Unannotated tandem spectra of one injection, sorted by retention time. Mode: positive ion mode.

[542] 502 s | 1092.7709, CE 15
INTENSE: m/z 297.1663; 412.0518; 678.1398; 745.3632
MODERATE: m/z 110.0623; 138.0575; 143.1182; 577.3052; 671.3053; 738.3372

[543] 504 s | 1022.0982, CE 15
INTENSE: m/z 221.1107; 334.6505; 792.1362
MODERATE: m/z 185.8306; 324.1644; 418.1869; 553.3013; 596.7267; 629.3481; 823.4286

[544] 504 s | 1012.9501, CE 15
INTENSE: m/z 126.0546; 138.0535; 223.1090; 355.7840; 423.1879; 445.7306
MODERATE: m/z 326.1423; 667.3317; 698.4177; 726.0658

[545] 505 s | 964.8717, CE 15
INTENSE: m/z 138.0547; 199.0717; 311.0738; 536.8478; 570.3376; 573.3179; 590.2559; 591.3184; 614.4130; 673.3196

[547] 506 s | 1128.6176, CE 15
INTENSE: m/z 538.5825; 594.2404; 668.3636; 694.3320; 725.9056; 726.7546
MODERATE: m/z 180.0690; 606.3698; 738.3104; 772.3870

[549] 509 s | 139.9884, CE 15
INTENSE: m/z 138.5972

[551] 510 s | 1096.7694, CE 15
INTENSE: m/z 430.1899; 495.2532; 695.9927; 751.8978; 772.0426
MODERATE: m/z 254.1463; 383.8671; 689.5466; 701.2381; 743.8698

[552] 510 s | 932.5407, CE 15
INTENSE: m/z 339.2076; 348.1568; 490.7579; 551.6140; 678.3677; 711.9704; 726.3878; 744.4839; 783.9150; 826.6177

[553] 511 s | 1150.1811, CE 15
INTENSE: m/z 453.2109; 526.6432; 669.5225; 801.8971; 829.7598
MODERATE: m/z 187.1473; 446.2104; 493.3190; 561.9879; 644.2441

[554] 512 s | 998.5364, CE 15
INTENSE: m/z 129.1033
MODERATE: m/z 142.0849; 164.1867; 168.0640; 188.0536; 349.1654; 388.8762; 423.2016; 601.8359; 614.3158

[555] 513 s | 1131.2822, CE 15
INTENSE: m/z 142.0707; 685.4348; 738.8915
MODERATE: m/z 120.0818; 233.1641; 280.1679; 514.2935; 552.7798; 646.3095; 797.1075

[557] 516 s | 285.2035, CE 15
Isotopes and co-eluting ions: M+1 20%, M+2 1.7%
INTENSE: m/z 191.8845; 215.0959; 285.2020
MODERATE: m/z 106.9460; 240.0462; 240.2342; 251.1672

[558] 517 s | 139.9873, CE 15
INTENSE: m/z 105.5528; 108.8761

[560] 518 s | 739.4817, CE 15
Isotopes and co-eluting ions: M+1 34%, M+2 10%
INTENSE: m/z 739.4810
FAINT: m/z 109.8954; 301.0508; 335.0945; 346.7197; 457.2838; 495.5466; 620.2199; 639.6422; 694.7914

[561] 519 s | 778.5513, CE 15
INTENSE: m/z 133.0886; 177.1104; 254.9346; 334.3732; 337.1166; 415.7392; 419.8095; 486.3764; 635.7685; 778.5608

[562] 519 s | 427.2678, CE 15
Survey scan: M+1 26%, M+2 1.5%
INTENSE: m/z 207.0159; 270.7995
MODERATE: m/z 163.1674; 175.0184; 190.9290; 213.8349; 224.0577; 254.8081; 340.7875; 370.1441

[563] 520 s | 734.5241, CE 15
INTENSE: m/z 446.4639; 625.8658; 734.5196
MODERATE: m/z 129.0912; 145.1236; 166.0616; 177.1176; 402.2636; 470.9051; 484.2780

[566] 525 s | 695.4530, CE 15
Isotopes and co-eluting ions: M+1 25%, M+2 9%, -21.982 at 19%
INTENSE: m/z 695.4513
FAINT: m/z 134.0921; 168.0761; 438.7075; 452.2228; 526.8394; 557.0630; 616.6544; 669.8030

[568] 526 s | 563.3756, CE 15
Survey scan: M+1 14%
INTENSE: m/z 563.3785
FAINT: m/z 179.0850; 181.0804; 372.9288; 464.2844; 471.0759; 504.0067; 505.2364; 506.3235; 532.5582

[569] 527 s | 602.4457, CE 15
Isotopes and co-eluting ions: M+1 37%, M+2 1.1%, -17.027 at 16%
INTENSE: m/z 235.1196; 261.1324; 389.1779; 536.2211; 550.9113; 574.6321; 580.3914
MODERATE: m/z 220.8886; 235.1564; 314.9502

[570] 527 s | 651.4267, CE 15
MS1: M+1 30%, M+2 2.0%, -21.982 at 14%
INTENSE: m/z 651.4276
FAINT: m/z 283.7339; 315.9719; 523.9190; 538.6769; 555.2361; 609.3868; 615.3770; 632.1576

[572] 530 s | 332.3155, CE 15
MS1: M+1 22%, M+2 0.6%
INTENSE: m/z 120.0511; 199.9344; 284.2907
MODERATE: m/z 105.8982; 133.0060; 170.2128; 225.9923; 267.8395; 270.0915; 291.8858

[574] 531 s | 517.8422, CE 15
INTENSE: m/z 159.0368; 184.0724; 189.1462; 230.1693; 419.7513; 433.2449; 441.9202; 459.2824; 488.2896
MODERATE: m/z 261.7909

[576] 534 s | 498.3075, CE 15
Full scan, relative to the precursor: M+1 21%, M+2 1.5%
INTENSE: m/z 498.3086
FAINT: m/z 188.0640; 324.3915; 344.1923; 345.1791; 416.1169; 468.0829

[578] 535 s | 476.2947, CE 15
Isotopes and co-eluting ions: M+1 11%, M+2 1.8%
INTENSE: m/z 476.2907; 476.2979
FAINT: m/z 136.9286; 167.0344; 196.0858; 252.9609; 289.1969; 329.0571; 345.3011; 439.9679

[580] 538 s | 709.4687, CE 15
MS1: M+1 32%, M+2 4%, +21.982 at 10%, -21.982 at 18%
INTENSE: m/z 709.4698
FAINT: m/z 206.0063; 307.3070; 311.7556; 363.1232; 449.2707; 484.4034; 584.1555; 664.1722; 679.9807

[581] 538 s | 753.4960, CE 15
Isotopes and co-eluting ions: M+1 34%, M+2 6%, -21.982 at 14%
INTENSE: m/z 753.4966
FAINT: m/z 201.0750; 403.9490; 436.4451; 447.9395; 456.8249; 521.6201; 542.7484; 634.9365; 682.8605

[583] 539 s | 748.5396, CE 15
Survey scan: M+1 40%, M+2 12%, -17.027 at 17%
INTENSE: m/z 103.0770; 185.9739; 219.1588; 337.2224; 458.4804; 511.6846; 583.5600; 685.3416; 731.5175; 748.5469

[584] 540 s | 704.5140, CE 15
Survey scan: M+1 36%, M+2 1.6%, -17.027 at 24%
INTENSE: m/z 184.0741; 704.5221
MODERATE: m/z 103.0790; 133.0879; 640.3295; 660.3588; 682.0662; 704.5067
FAINT: m/z 147.1040; 658.2657

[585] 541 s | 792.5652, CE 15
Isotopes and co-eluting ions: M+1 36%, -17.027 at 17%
INTENSE: m/z 184.0755; 792.5726
MODERATE: m/z 265.1623; 282.3230; 403.4388; 453.3065; 473.0456; 655.7001
FAINT: m/z 474.5013; 747.3911

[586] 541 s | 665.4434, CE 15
INTENSE: m/z 665.4424
FAINT: m/z 216.9661; 297.1069; 387.2360; 401.6853; 494.2463; 502.0792; 600.2679; 604.0236; 618.1967

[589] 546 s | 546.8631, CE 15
INTENSE: m/z 159.0379; 170.0733; 175.0782; 247.0900; 259.0841; 345.1630; 359.1997; 417.2489; 522.3242; 524.9697

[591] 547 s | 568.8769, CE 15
INTENSE: m/z 184.0736
FAINT: m/z 125.0000; 185.0771

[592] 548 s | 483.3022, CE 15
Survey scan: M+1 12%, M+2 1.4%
INTENSE: m/z 483.3008
FAINT: m/z 146.9831; 203.0571; 305.8771; 337.1131; 338.2689; 405.9323; 465.3286; 479.4525; 479.7260

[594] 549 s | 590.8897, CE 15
INTENSE: m/z 189.0468; 218.1021; 370.1041; 407.2686; 437.8539; 455.1562; 539.2952
MODERATE: m/z 322.1831; 533.3254; 547.3077

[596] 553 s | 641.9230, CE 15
INTENSE: m/z 327.2170; 389.2092; 594.7164; 621.0582; 635.2451; 641.9178
MODERATE: m/z 429.2715; 575.3946; 579.3304; 618.3431

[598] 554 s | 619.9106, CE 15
INTENSE: m/z 145.1188; 403.2267; 447.2594; 477.2673; 619.9130
MODERATE: m/z 203.0622; 347.2009; 391.2328; 476.9268; 492.1789

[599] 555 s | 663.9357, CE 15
INTENSE: m/z 208.1356; 448.7117; 634.8987
MODERATE: m/z 134.0927; 157.1022; 301.1277; 301.1624; 385.2515; 403.2292; 407.1881

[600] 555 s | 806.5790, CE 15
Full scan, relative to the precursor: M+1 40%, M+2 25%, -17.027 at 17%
INTENSE: m/z 184.0734; 806.5831
MODERATE: m/z 184.0690; 520.3340
FAINT: m/z 104.1360; 133.0876; 546.8282; 659.5880; 701.1974; 778.7955

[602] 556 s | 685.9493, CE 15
INTENSE: m/z 133.0875; 159.1446; 205.1437; 259.0713; 337.1861; 428.2021; 465.9806
MODERATE: m/z 104.1074; 475.2830; 640.1865

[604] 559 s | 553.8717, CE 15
INTENSE: m/z 301.1617; 328.3714; 341.2354; 416.3237; 433.2358; 461.2730; 496.7272; 502.2907; 524.3160; 538.3214

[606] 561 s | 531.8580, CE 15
INTENSE: m/z 114.0236; 145.0196; 145.1253; 199.0973; 199.1015; 248.1263; 321.6678; 335.1755; 449.2480; 530.2590

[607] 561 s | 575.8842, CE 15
INTENSE: m/z 188.0863; 203.0640; 246.1267; 359.1995; 373.2186; 403.2268; 443.2993; 558.5118
MODERATE: m/z 297.1670; 325.0885

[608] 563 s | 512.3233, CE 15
INTENSE: m/z 512.3250
FAINT: m/z 263.9742; 303.8452; 323.0346; 371.7448; 439.6640; 454.0079; 473.1509; 477.5062; 478.7146

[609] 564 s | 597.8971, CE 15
INTENSE: m/z 254.0092; 403.2017; 503.2917; 552.2592; 577.6785
MODERATE: m/z 100.9540; 185.0743; 270.0373; 282.0007; 492.7245

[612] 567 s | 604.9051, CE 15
INTENSE: m/z 359.2038; 403.2278
MODERATE: m/z 145.1234; 209.0885; 257.1405; 305.2352; 313.2036; 403.2369; 593.3530; 604.9012

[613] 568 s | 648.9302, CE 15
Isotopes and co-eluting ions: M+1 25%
INTENSE: m/z 315.1752; 359.2058; 433.2776; 536.3057; 620.3836; 637.4105; 642.6347
MODERATE: m/z 177.1145; 449.4922; 648.9368

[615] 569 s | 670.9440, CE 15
INTENSE: m/z 103.0773; 103.9914; 187.1105; 300.2940; 341.1707; 370.9746; 445.2783; 541.5327; 629.9012; 634.4287

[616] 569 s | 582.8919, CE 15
INTENSE: m/z 157.1026; 385.2527; 389.2126; 403.2285; 417.2478; 419.2644; 449.2721; 505.2931; 548.3424; 571.5997

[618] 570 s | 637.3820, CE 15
INTENSE: m/z 637.3831
FAINT: m/z 126.0240; 220.9561; 241.0025; 415.2655; 557.3304; 564.3661; 586.3239; 615.3625; 629.8710

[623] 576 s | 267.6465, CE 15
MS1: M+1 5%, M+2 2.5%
INTENSE: m/z 162.9489; 206.8836; 229.1409
MODERATE: m/z 112.0516; 154.9460; 184.0698; 218.0308; 220.1123; 248.8291

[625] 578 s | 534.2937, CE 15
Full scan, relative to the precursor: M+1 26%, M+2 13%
INTENSE: m/z 133.0860; 271.0223; 327.2137; 372.7280; 517.3339; 534.2933
MODERATE: m/z 104.1052; 133.9671; 177.0086; 272.0040

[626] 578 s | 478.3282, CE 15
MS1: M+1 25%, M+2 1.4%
INTENSE: m/z 478.3302
FAINT: m/z 118.9206; 166.0651; 193.0756; 232.9884; 309.1323; 327.9437; 384.2312; 397.1174; 437.1822

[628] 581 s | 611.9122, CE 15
INTENSE: m/z 159.1379; 296.1723; 359.2041; 371.2415; 403.2306; 475.2786; 475.2885; 485.2619; 563.3498; 611.9138

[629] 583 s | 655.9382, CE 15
INTENSE: m/z 373.2160; 386.2575; 403.2662; 458.2435; 470.5233; 592.8678; 602.8337; 622.3715; 637.4216; 655.9459

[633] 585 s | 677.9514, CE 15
INTENSE: m/z 370.8784; 439.4317; 461.2709; 477.7497; 562.3561; 576.2952; 576.3806; 636.4037; 663.2166
MODERATE: m/z 615.8459

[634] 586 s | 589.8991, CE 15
INTENSE: m/z 101.0586; 117.0926; 315.1822; 341.2324; 403.2309; 405.2710; 431.2620; 554.0325; 577.4081; 579.3751

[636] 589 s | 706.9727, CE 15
INTENSE: m/z 706.9750
MODERATE: m/z 327.2186; 475.5117; 505.2966; 519.3149; 575.3824; 623.3643; 665.4206; 673.4118; 698.4544

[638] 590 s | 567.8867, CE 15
INTENSE: m/z 275.1199; 449.2626; 498.8080; 538.8475
MODERATE: m/z 297.2041; 417.2498; 431.2647; 438.9402; 463.2820; 535.3407

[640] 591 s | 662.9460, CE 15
INTENSE: m/z 385.2497; 389.2160; 417.2465; 535.3409; 635.3979; 662.9427
MODERATE: m/z 159.1390; 204.1023; 359.2052; 637.3738

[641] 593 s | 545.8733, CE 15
INTENSE: m/z 121.0650; 247.2066; 291.2323; 529.3777
MODERATE: m/z 103.0745; 133.0854; 147.0835; 215.0598; 247.1982; 504.3277

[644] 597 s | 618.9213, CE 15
INTENSE: m/z 103.0771; 117.0908; 159.1363; 211.1111; 213.1096; 315.1802; 560.6630
MODERATE: m/z 373.2208; 443.3005; 611.3174

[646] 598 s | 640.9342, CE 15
INTENSE: m/z 554.3033
MODERATE: m/z 171.1207; 199.0948; 215.0936; 287.1465; 325.1163; 385.2518; 534.6169; 540.3187; 569.3240

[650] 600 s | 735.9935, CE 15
INTENSE: m/z 735.9930
MODERATE: m/z 461.2732; 722.0670
FAINT: m/z 129.0919; 215.0179; 347.2057; 431.2594; 555.2764; 694.4407; 725.4649

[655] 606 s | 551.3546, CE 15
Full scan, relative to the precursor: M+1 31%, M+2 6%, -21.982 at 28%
INTENSE: m/z 551.3551
FAINT: m/z 425.2138; 465.2427

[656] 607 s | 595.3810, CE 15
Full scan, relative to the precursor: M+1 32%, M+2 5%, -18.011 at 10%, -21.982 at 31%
INTENSE: m/z 595.3801
FAINT: m/z 199.0956; 331.1727; 509.2710; 512.8264

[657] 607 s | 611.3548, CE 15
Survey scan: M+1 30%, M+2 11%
INTENSE: m/z 611.3541
FAINT: m/z 348.2163; 375.2574; 425.2569; 425.7637; 445.2699; 473.3122; 501.4693; 531.9213; 589.0234

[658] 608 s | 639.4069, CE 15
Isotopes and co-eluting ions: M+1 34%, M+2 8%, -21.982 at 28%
INTENSE: m/z 639.4061
FAINT: m/z 375.2007

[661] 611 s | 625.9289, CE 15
INTENSE: m/z 403.2594; 431.2610; 447.4578; 551.3445; 573.6557; 607.3604
MODERATE: m/z 103.0554; 275.1539; 398.2370; 592.6387

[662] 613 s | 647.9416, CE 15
INTENSE: m/z 121.0660; 261.2182; 305.2423; 305.2478; 631.4383; 631.4506
MODERATE: m/z 133.0857; 147.0805; 149.0970; 491.2853

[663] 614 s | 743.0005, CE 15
INTENSE: m/z 602.5171; 709.4370; 742.9941; 743.0081
MODERATE: m/z 184.0756; 449.6741; 503.3201; 505.3384; 622.9996; 734.7662

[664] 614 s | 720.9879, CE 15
INTENSE: m/z 720.9882
MODERATE: m/z 117.0922; 184.0750; 199.0960; 315.1822; 403.2308; 495.2943; 505.3022; 597.4807; 638.0944

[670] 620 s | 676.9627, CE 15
INTENSE: m/z 139.0345; 159.1383; 199.0965; 372.2397; 373.2185; 507.3130; 551.0602; 571.3493; 617.3669; 676.9723

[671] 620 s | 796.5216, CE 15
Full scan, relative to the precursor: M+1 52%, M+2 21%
INTENSE: m/z 796.5190
MODERATE: m/z 737.4515
FAINT: m/z 162.9541; 521.7000; 575.5045; 613.4557; 613.4723; 737.4771; 738.4566; 756.1289

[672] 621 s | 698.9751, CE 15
INTENSE: m/z 133.0882; 409.1844; 509.9692; 557.3984; 695.0826; 698.9828
MODERATE: m/z 173.1539; 225.0974; 387.2388; 695.9148

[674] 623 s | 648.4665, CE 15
INTENSE: m/z 129.0703; 193.1259; 211.7651; 338.8179; 396.7461; 423.1942; 481.3068; 526.3126; 637.4152; 648.4622

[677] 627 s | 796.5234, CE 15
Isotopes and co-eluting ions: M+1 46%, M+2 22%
INTENSE: m/z 737.4514; 796.5240
FAINT: m/z 162.9571; 575.4966; 575.5101; 613.4522; 613.4661; 738.4512

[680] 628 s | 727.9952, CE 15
INTENSE: m/z 727.9943
MODERATE: m/z 189.1521; 222.1535; 308.1757; 465.2851; 506.2988; 516.1588; 520.2925; 534.7977; 695.4719

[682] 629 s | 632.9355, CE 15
INTENSE: m/z 169.0108; 373.2199; 387.2364; 447.2959; 522.3291; 539.9161; 584.3415; 591.3913; 622.3662
MODERATE: m/z 319.1770

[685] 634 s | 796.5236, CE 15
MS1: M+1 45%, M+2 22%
INTENSE: m/z 737.4494; 796.5232
FAINT: m/z 162.9604; 184.0756; 575.4948; 613.4587; 738.4416; 738.4608

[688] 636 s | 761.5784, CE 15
INTENSE: m/z 184.0735
MODERATE: m/z 185.0774; 186.0781; 761.5779
FAINT: m/z 124.9995; 366.2076

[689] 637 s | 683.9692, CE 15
INTENSE: m/z 131.0704; 133.0827; 205.1440; 416.2618; 605.3893
MODERATE: m/z 177.1132; 223.1508; 527.3156; 573.3887; 590.3372

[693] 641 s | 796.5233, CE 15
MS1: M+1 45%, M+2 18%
INTENSE: m/z 737.4514; 796.5207
FAINT: m/z 162.9581; 184.0736; 376.0364; 575.4974; 613.4552; 613.4719; 614.4661; 738.4479

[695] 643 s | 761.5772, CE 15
INTENSE: m/z 184.0736
MODERATE: m/z 185.0768; 186.0793; 761.5774
FAINT: m/z 124.9987; 187.0781; 680.0321; 750.9443

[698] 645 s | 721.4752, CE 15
INTENSE: m/z 597.4888; 721.4724
MODERATE: m/z 133.0888; 524.8325; 575.5082; 597.4680; 598.8830; 607.3618; 699.4424; 721.4860

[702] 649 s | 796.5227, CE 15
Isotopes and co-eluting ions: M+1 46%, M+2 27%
INTENSE: m/z 737.4506; 796.5217
FAINT: m/z 133.0839; 184.0725; 575.4919; 575.5068; 602.0200; 738.4489; 744.6607; 784.9865

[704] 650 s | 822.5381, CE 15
INTENSE: m/z 822.5396
MODERATE: m/z 763.4595
FAINT: m/z 265.2590; 676.4250; 677.0807; 712.0414; 712.9169; 789.5156; 790.8207; 809.6902

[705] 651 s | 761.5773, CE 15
INTENSE: m/z 184.0735
MODERATE: m/z 185.0768; 186.0793; 761.5751
FAINT: m/z 124.9990; 133.0872; 160.0449; 418.2555; 465.9432; 547.9915

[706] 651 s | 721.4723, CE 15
INTENSE: m/z 597.4803; 721.4741
MODERATE: m/z 133.0886; 141.0601; 448.2677; 607.8635; 613.3718; 615.3833; 658.3716; 674.6530

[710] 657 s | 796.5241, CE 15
INTENSE: m/z 737.4526; 796.5230
MODERATE: m/z 184.0732
FAINT: m/z 133.0867; 536.3638; 550.0712; 575.5060; 613.4556; 688.4164; 697.9181

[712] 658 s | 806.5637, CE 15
INTENSE: m/z 184.0728; 806.5673
MODERATE: m/z 623.4905; 623.5051; 747.4922
FAINT: m/z 124.9999; 601.5215; 747.4794; 773.7198; 800.1260

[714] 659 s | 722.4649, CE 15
INTENSE: m/z 133.0851; 177.1139; 353.2032; 611.1569; 614.1395
MODERATE: m/z 383.2253; 391.8883; 423.9327; 489.3606; 559.6613

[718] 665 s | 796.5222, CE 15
INTENSE: m/z 737.4523; 796.5249
FAINT: m/z 101.0622; 184.0708; 184.0760; 520.0541; 575.5104; 613.4601; 613.4739; 738.4483

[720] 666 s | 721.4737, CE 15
INTENSE: m/z 133.0884; 597.4902; 721.4737
MODERATE: m/z 134.0907; 403.2327; 534.3206; 549.3324; 679.4172; 681.4172; 704.4111

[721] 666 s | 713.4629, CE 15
INTENSE: m/z 133.0858; 213.1098; 247.1190; 446.9496; 549.3302; 574.6840; 657.3953; 662.0875; 673.3368; 692.6708

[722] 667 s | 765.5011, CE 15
INTENSE: m/z 101.0975; 103.0769; 133.0852; 345.1877; 450.3294; 512.5522; 617.3825; 647.3909; 667.4093; 673.9130

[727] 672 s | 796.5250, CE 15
INTENSE: m/z 184.0730; 796.5190
MODERATE: m/z 737.4557
FAINT: m/z 133.0870; 382.9006; 403.2296; 462.2759; 724.6887; 737.4418; 777.8592

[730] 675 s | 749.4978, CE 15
INTENSE: m/z 102.0699; 133.0868; 146.0415; 484.7673; 498.2987; 593.3467; 702.8079; 719.4210; 749.4998
MODERATE: m/z 466.2936

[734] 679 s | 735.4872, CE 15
INTENSE: m/z 133.0864; 512.8381
MODERATE: m/z 149.1118; 253.1245; 273.1843; 373.2211; 605.7267; 637.3901; 657.7338; 705.4235

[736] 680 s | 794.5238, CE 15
INTENSE: m/z 184.0736
MODERATE: m/z 653.5418
FAINT: m/z 125.0030; 133.0870; 213.1108; 385.7346; 652.5364; 653.5571; 705.2423; 780.3192

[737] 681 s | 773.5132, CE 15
INTENSE: m/z 133.0867; 184.0717
MODERATE: m/z 101.0614; 273.1111; 607.3705; 615.3503; 662.9100; 678.8979; 755.4807; 773.5216

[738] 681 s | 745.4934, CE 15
INTENSE: m/z 133.0848; 408.2682; 622.3681
MODERATE: m/z 461.2664; 551.3477; 602.7072; 635.6576; 700.0700; 728.7695; 745.4954

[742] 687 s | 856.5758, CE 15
INTENSE: m/z 673.5139; 797.5056
FAINT: m/z 115.0746; 133.0851; 133.0902; 651.5193; 651.5312; 674.5112; 797.5307; 817.3598

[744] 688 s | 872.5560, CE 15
INTENSE: m/z 813.4745; 813.4874
FAINT: m/z 101.0599; 237.1614; 495.3326; 498.8578; 515.0146; 613.3696; 774.7685; 821.4788

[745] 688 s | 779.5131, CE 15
INTENSE: m/z 101.0601; 133.0848; 483.2684; 521.2733; 674.3885; 681.0740; 682.7685; 735.4183; 779.5037
MODERATE: m/z 470.3075

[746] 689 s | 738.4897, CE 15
INTENSE: m/z 103.0749; 394.2415; 397.2252; 517.2005; 593.3287; 734.1156
MODERATE: m/z 243.1216; 434.9239; 533.8270; 637.0681

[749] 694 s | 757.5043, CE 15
INTENSE: m/z 184.0746
MODERATE: m/z 133.0860
FAINT: m/z 116.0841; 177.1098; 187.1116; 199.0936; 483.8043; 531.0075; 682.3839; 689.4924

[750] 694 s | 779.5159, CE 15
INTENSE: m/z 103.0755; 133.0875; 211.0929; 403.2350; 563.6924; 634.0712; 635.4169; 648.8951; 779.5242
MODERATE: m/z 629.4296

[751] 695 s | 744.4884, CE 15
INTENSE: m/z 133.0871; 177.1106; 191.1272; 481.9348; 575.8137
MODERATE: m/z 253.1572; 528.3173; 580.8467; 635.7460; 728.4285

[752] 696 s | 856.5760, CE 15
INTENSE: m/z 673.5121; 797.5128
MODERATE: m/z 797.4968
FAINT: m/z 133.0878; 414.2571; 425.2670; 651.5355; 674.5231; 749.4414; 831.0343

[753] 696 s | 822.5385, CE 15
INTENSE: m/z 822.5403
MODERATE: m/z 133.0856; 184.0732; 191.1289; 435.4764; 571.0534; 763.4538; 763.4723; 778.4608; 806.4834

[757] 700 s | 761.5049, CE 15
INTENSE: m/z 103.0772; 205.7820; 668.7192; 687.7221; 724.0977; 742.5360; 761.5137
MODERATE: m/z 117.0919; 184.0741; 519.0472

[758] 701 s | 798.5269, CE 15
INTENSE: m/z 133.0888; 184.0749; 199.0891; 533.6608; 570.9378; 578.0294; 748.1415; 753.4921; 783.9698; 798.5171

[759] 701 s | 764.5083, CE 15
INTENSE: m/z 235.1564; 539.0016; 629.1232; 635.3990; 682.2184; 754.7159
MODERATE: m/z 161.0692; 355.2313; 551.6807; 760.2576

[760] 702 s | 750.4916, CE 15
INTENSE: m/z 101.0572; 133.0881; 147.1040; 467.2891; 499.3664; 545.6493; 621.3951; 641.3904; 651.4141
MODERATE: m/z 596.3578

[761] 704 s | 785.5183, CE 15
INTENSE: m/z 184.0732
FAINT: m/z 124.9979; 147.1012; 185.0796; 186.0771; 399.7742; 564.9835; 662.3767; 679.4205; 703.4435

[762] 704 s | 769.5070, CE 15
INTENSE: m/z 177.1104; 184.0715; 572.3217; 693.1065; 748.2158; 769.5051
MODERATE: m/z 484.7900; 622.7742; 664.7581; 673.4245

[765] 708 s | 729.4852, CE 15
INTENSE: m/z 133.0874; 179.0996; 213.1123; 357.2237; 439.2624; 459.2844; 533.3405; 616.8631; 652.8397; 660.7581

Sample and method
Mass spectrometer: Waters SYNAPT G2-S
